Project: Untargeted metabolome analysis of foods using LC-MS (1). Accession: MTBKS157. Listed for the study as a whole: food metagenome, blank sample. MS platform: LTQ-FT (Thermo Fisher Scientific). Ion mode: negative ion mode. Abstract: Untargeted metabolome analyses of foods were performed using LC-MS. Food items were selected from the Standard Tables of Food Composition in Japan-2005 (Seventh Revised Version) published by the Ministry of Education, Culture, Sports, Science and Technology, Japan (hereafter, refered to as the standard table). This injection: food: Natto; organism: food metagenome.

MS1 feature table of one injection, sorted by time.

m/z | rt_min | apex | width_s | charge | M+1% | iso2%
298.177 | 27.09 | 9.1e4 | 29 | 1 | 14 | -
770.369 | 27.21 | 1.9e5 | 16 | 1 | 33 | 8
517.227 | 27.23 | 2.1e5 | 18 | 1 | 16 | -
346.144 | 27.23 | 7.3e4 | 24 | 1 | 17 | -
615.263 | 27.26 | 6.1e4 | 23 | - | - | -
802.410 | 27.29 | 2.5e5 | 14 | 1 | 39 | 7
527.284 | 27.29 | 7.7e4 | 25 | 1 | 26 | -
465.163 | 27.32 | 1.3e5 | 20 | 1 | 19 | -
322.141 | 27.41 | 9.1e4 | 11 | - | - | -
258.146 | 27.44 | 2.4e5 | 11 | - | - | -
346.162 | 27.51 | 9.3e4 | 143 | - | - | -
582.206 | 27.57 | 7.5e4 | 17 | 1 | 25 | -
358.199 | 27.57 | 6.9e4 | 28 | - | - | -
517.299 | 27.63 | 8.5e4 | 19 | 1 | 24 | -
485.237 | 27.63 | 5.9e4 | 25 | 1 | 19 | -
486.294 | 27.66 | 1.4e5 | 19 | 1 | 24 | -
752.323 | 27.66 | 1.1e5 | 15 | 1 | 28 | -
807.317 | 27.69 | 1.3e5 | 16 | 1 | 32 | -
589.357 | 27.76 | 6.3e4 | 23 | 1 | 29 | -
1123.436 | 27.80 | 1.3e5 | 12 | 2 | 82 | -
245.114 | 27.83 | 6.1e4 | 35 | 1 | 14 | -
1063.520 | 27.87 | 6.1e4 | 12 | 1 | 44 | -
767.431 | 27.99 | 1.5e5 | 22 | 1 | 37 | 5
618.289 | 28.02 | 1.6e5 | 36 | 1 | 31 | -
982.534 | 28.02 | 1.2e5 | 12 | 1 | 40 | 10
331.207 | 28.02 | 1.0e5 | 18 | - | - | -
218.103 | 28.06 | 1.3e5 | 12 | 1 | 10 | -
508.205 | 28.06 | 6.0e4 | 97 | 1 | 25 | -
231.135 | 28.09 | 1.8e5 | 8 | - | - | -
965.337 | 28.13 | 1.2e5 | 16 | 1 | 43 | 14
549.314 | 28.16 | 1.3e5 | 23 | 1 | 30 | -
450.246 | 28.16 | 7.0e4 | 17 | 1 | 23 | -
359.062 | 28.19 | 6.2e4 | 29 | - | - | -
528.222 | 28.22 | 6.1e4 | 104 | 1 | 34 | -
286.177 | 28.28 | 1.3e5 | 30 | 1 | 18 | -
463.278 | 28.28 | 7.0e4 | 29 | 1 | 22 | -
532.336 | 28.28 | 5.7e4 | 24 | 1 | 25 | -
531.242 | 28.31 | 2.0e5 | 120 | - | - | -
201.125 | 28.35 | 7.1e4 | 31 | 1 | 14 | -
843.402 | 28.40 | 9.6e4 | 16 | 1 | 39 | 10
725.275 | 28.43 | 7.6e4 | 14 | 1 | 32 | -
1023.549 | 28.43 | 5.8e4 | 18 | 1 | 52 | -
802.374 | 28.43 | 5.6e4 | 190 | - | - | -
677.246 | 28.46 | 1.6e5 | 77 | - | - | -
614.316 | 28.49 | 1.2e5 | 12 | 1 | 30 | -
442.231 | 28.55 | 2.2e5 | 20 | 1 | 19 | -
465.199 | 28.55 | 5.9e4 | 13 | 1 | 19 | -
593.258 | 28.58 | 1.0e5 | 14 | 1 | 25 | -
668.254 | 28.58 | 5.7e4 | 14 | 1 | 25 | -
785.479 | 28.62 | 8.4e4 | 23 | 1 | 40 | -
909.543 | 28.65 | 1.6e5 | 13 | 1 | 45 | 9
588.264 | 28.65 | 1.1e5 | 127 | - | - | -
1028.565 | 28.65 | 1.0e5 | 15 | 1 | 57 | 20
555.279 | 28.65 | 6.7e4 | 18 | 1 | 26 | -
676.343 | 28.67 | 7.6e4 | 15 | 1 | 34 | -
445.231 | 28.67 | 7.4e4 | 15 | 1 | 21 | -
1147.589 | 28.67 | 7.2e4 | 13 | 1 | 49 | 19
576.235 | 28.67 | 7.1e4 | 15 | 1 | 21 | -
896.355 | 28.70 | 2.3e5 | 11 | 1 | 37 | 11
840.484 | 28.70 | 6.0e4 | 14 | 1 | 40 | -
585.301 | 28.73 | 6.0e4 | 14 | 1 | 28 | -
590.368 | 28.76 | 7.9e4 | 11 | 1 | 44 | -
747.333 | 28.76 | 5.7e4 | 16 | 1 | 34 | -
385.209 | 28.79 | 2.4e5 | 16 | 1 | 16 | -
843.401 | 28.86 | 8.0e4 | 11 | 1 | 40 | -
1034.481 | 28.92 | 6.3e4 | 84 | - | - | -
675.348 | 28.98 | 9.5e4 | 27 | 1 | 36 | 8
529.242 | 28.98 | 7.6e4 | 14 | 1 | 40 | -
573.326 | 28.98 | 5.7e4 | 11 | 1 | 22 | -
429.236 | 29.01 | 9.7e4 | 14 | 1 | 18 | -
701.384 | 29.04 | 7.1e4 | 12 | 1 | 29 | -
357.215 | 29.04 | 6.1e4 | 25 | 1 | 24 | -
802.411 | 29.07 | 1.6e5 | 11 | 1 | 33 | -
871.454 | 29.07 | 1.0e5 | 11 | 1 | 32 | -
674.337 | 29.07 | 7.7e4 | 11 | - | - | -
997.404 | 29.13 | 5.6e4 | 10 | 1 | 50 | -
541.300 | 29.15 | 7.6e4 | 70 | - | - | -
503.263 | 29.21 | 2.2e5 | 14 | 1 | 20 | -
895.454 | 29.21 | 1.1e5 | 104 | 1 | 44 | 12
229.156 | 29.24 | 1.5e5 | 10 | - | - | -
597.362 | 29.24 | 8.2e4 | 14 | 1 | 23 | -
793.301 | 29.24 | 7.2e4 | 23 | 1 | 33 | -
721.353 | 29.27 | 6.1e4 | 10 | 1 | 41 | -
789.306 | 29.30 | 1.3e5 | 13 | 1 | 33 | 6
359.157 | 29.30 | 8.5e4 | 16 | 1 | 18 | -
517.215 | 29.33 | 6.7e4 | 11 | 1 | 20 | -
550.165 | 29.33 | 6.5e4 | 14 | - | - | -
803.379 | 29.36 | 1.0e5 | 19 | 1 | 30 | -
1005.429 | 29.42 | 2.2e5 | 12 | 1 | 49 | 15
519.268 | 29.45 | 6.8e4 | 14 | 1 | 23 | -
1017.506 | 29.45 | 6.6e4 | 10 | 1 | 42 | -
777.391 | 29.45 | 6.3e4 | 15 | 1 | 35 | -
506.226 | 29.45 | 6.3e4 | 12 | 1 | 24 | -
245.114 | 29.48 | 6.2e4 | 21 | - | - | -
1076.467 | 29.50 | 1.0e5 | 10 | 1 | 48 | 19
461.171 | 29.50 | 9.1e4 | 17 | 1 | 22 | -
401.204 | 29.50 | 8.9e4 | 20 | 1 | 18 | -
533.200 | 29.53 | 8.8e4 | 15 | 1 | 25 | 17
461.205 | 29.56 | 6.0e4 | 62 | 1 | 29 | -
534.294 | 29.64 | 1.4e5 | 10 | 1 | 33 | -
380.147 | 29.64 | 7.9e4 | 11 | 1 | 12 | -
422.157 | 29.67 | 7.7e4 | 13 | 1 | 20 | -
474.221 | 29.70 | 1.8e5 | 14 | 1 | 18 | -
948.408 | 29.70 | 7.2e4 | 10 | - | - | -
757.368 | 29.72 | 3.0e5 | 10 | 1 | 30 | 4
615.263 | 29.72 | 1.9e5 | 14 | 1 | 23 | -
348.157 | 29.75 | 8.4e4 | 14 | 1 | 17 | -
1152.593 | 29.78 | 3.0e5 | 19 | 1 | 62 | 20
949.439 | 29.78 | 2.4e5 | 10 | 1 | 46 | 10
729.306 | 29.78 | 1.4e5 | 12 | 1 | 30 | -
1106.478 | 29.78 | 6.4e4 | 12 | 1 | 37 | -
801.343 | 29.84 | 1.2e5 | 12 | 1 | 41 | -
514.252 | 29.84 | 1.0e5 | 17 | 1 | 27 | -
373.173 | 29.84 | 7.8e4 | 58 | 1 | 24 | -
371.230 | 29.84 | 6.9e4 | 10 | - | - | -
755.325 | 29.84 | 6.4e4 | 12 | 1 | 29 | -
536.237 | 29.87 | 1.2e5 | 12 | 1 | 25 | -
870.386 | 29.89 | 1.6e5 | 59 | 1 | 38 | 10
403.184 | 29.89 | 6.1e4 | 17 | 1 | 18 | -
963.455 | 29.89 | 5.7e4 | 12 | 1 | 49 | -
664.295 | 29.92 | 1.9e5 | 13 | 1 | 25 | 6
642.274 | 29.95 | 1.0e5 | 15 | 1 | 28 | -
371.230 | 29.98 | 2.5e5 | 13 | 1 | 15 | -
466.267 | 29.98 | 9.9e4 | 38 | - | - | -
421.210 | 29.98 | 6.1e4 | 13 | 1 | 28 | -
430.231 | 30.01 | 1.4e5 | 13 | 1 | 18 | -
1130.536 | 30.01 | 5.8e4 | 12 | 1 | 50 | -
558.242 | 30.03 | 9.3e4 | 12 | 1 | 26 | -
493.242 | 30.03 | 6.6e4 | 10 | - | - | -
477.283 | 30.06 | 2.8e5 | 12 | 1 | 24 | -
575.215 | 30.06 | 7.4e4 | 13 | 1 | 31 | -
543.258 | 30.09 | 1.3e5 | 12 | 1 | 35 | -
389.073 | 30.12 | 1.9e5 | 31 | 1 | 16 | -
1111.396 | 30.12 | 8.4e4 | 33 | 1 | 50 | 22
769.401 | 30.14 | 8.5e4 | 76 | - | - | -
403.220 | 30.14 | 7.6e4 | 12 | 1 | 29 | -
334.141 | 30.14 | 5.8e4 | 23 | - | - | -
1037.566 | 30.17 | 1.1e5 | 10 | 1 | 58 | 15
609.217 | 30.17 | 7.9e4 | 10 | 1 | 26 | -
696.293 | 30.20 | 2.9e5 | 39 | - | - | -
563.248 | 30.20 | 1.4e5 | 11 | 1 | 24 | -
713.312 | 30.20 | 1.3e5 | 13 | 1 | 27 | -
488.227 | 30.20 | 8.7e4 | 10 | - | - | -
929.413 | 30.20 | 7.5e4 | 11 | 1 | 45 | 17
525.305 | 30.20 | 7.0e4 | 13 | 1 | 26 | -
642.265 | 30.20 | 6.9e4 | 11 | - | - | -
690.562 | 30.20 | 6.2e4 | 40 | - | - | -
478.231 | 30.20 | 5.8e4 | 13 | - | - | -
613.835 | 30.20 | 5.6e4 | 15 | - | - | -
589.248 | 30.25 | 1.2e5 | 20 | 1 | 28 | -
760.349 | 30.28 | 8.3e4 | 16 | 1 | 32 | -
602.269 | 30.28 | 7.0e4 | 18 | - | - | -
574.274 | 30.31 | 2.3e5 | 13 | 1 | 23 | -
888.408 | 30.31 | 1.4e5 | 16 | 1 | 33 | 11
559.274 | 30.31 | 7.9e4 | 15 | 1 | 27 | -
690.574 | 30.33 | 6.1e4 | 25 | - | - | -
613.846 | 30.33 | 5.8e4 | 26 | - | - | -
607.358 | 30.36 | 1.1e5 | 10 | 1 | 31 | -
585.253 | 30.36 | 5.9e4 | 14 | 1 | 27 | -
318.113 | 30.39 | 9.5e4 | 33 | - | - | -
699.380 | 30.39 | 7.0e4 | 11 | 1 | 25 | -
330.204 | 30.41 | 6.4e4 | 8 | - | - | -
690.593 | 30.44 | 5.9e4 | 14 | - | - | -
613.863 | 30.44 | 5.8e4 | 10 | - | - | -
711.311 | 30.47 | 5.9e4 | 10 | 1 | 44 | -
484.242 | 30.49 | 1.1e5 | 16 | 1 | 18 | -
358.199 | 30.49 | 6.5e4 | 6 | - | - | -
529.263 | 30.52 | 1.7e5 | 11 | 1 | 22 | -
629.327 | 30.52 | 8.8e4 | 43 | 1 | 28 | -
835.433 | 30.52 | 5.7e4 | 10 | - | - | -
316.152 | 30.55 | 9.7e4 | 12 | 1 | 13 | -
715.343 | 30.55 | 5.7e4 | 10 | 1 | 43 | -
458.226 | 30.57 | 7.9e4 | 13 | 1 | 22 | -
330.204 | 30.60 | 9.8e4 | 18 | 1 | 19 | -
693.331 | 30.60 | 6.2e4 | 10 | - | - | -
358.199 | 30.66 | 1.5e5 | 14 | 1 | 18 | -
761.315 | 30.66 | 1.4e5 | 12 | 1 | 27 | -
835.396 | 30.66 | 6.2e4 | 10 | - | - | -
673.317 | 30.69 | 6.6e4 | 14 | 1 | 36 | -
594.253 | 30.72 | 8.7e4 | 12 | 1 | 26 | -
644.290 | 30.74 | 7.7e4 | 17 | 1 | 28 | -
769.301 | 30.77 | 1.8e5 | 13 | 1 | 31 | 9
896.474 | 30.77 | 1.2e5 | 14 | 1 | 40 | -
387.189 | 30.80 | 2.4e5 | 13 | 1 | 16 | -
300.193 | 30.80 | 1.0e5 | 15 | 1 | 14 | -
690.584 | 30.80 | 5.9e4 | 36 | - | - | -
388.173 | 30.83 | 8.7e4 | 42 | 1 | 17 | -
589.212 | 30.88 | 1.5e5 | 12 | 1 | 21 | -
394.162 | 30.94 | 1.6e5 | 12 | 1 | 18 | -
965.337 | 30.94 | 9.8e4 | 40 | - | - | -
1239.627 | 30.94 | 5.9e4 | 22 | 1 | 74 | 26
927.492 | 30.96 | 1.2e5 | 15 | 1 | 38 | 14
357.215 | 30.96 | 7.0e4 | 17 | - | - | -
690.599 | 30.96 | 6.6e4 | 15 | - | - | -
613.868 | 30.96 | 6.2e4 | 8 | - | - | -
614.352 | 30.96 | 6.1e4 | 12 | 1 | 32 | -
682.269 | 30.99 | 8.5e4 | 10 | 1 | 28 | -
926.460 | 31.02 | 1.6e5 | 43 | 1 | 46 | 16
775.331 | 31.02 | 8.8e4 | 32 | - | - | -
447.115 | 31.02 | 5.7e4 | 14 | 1 | 20 | -
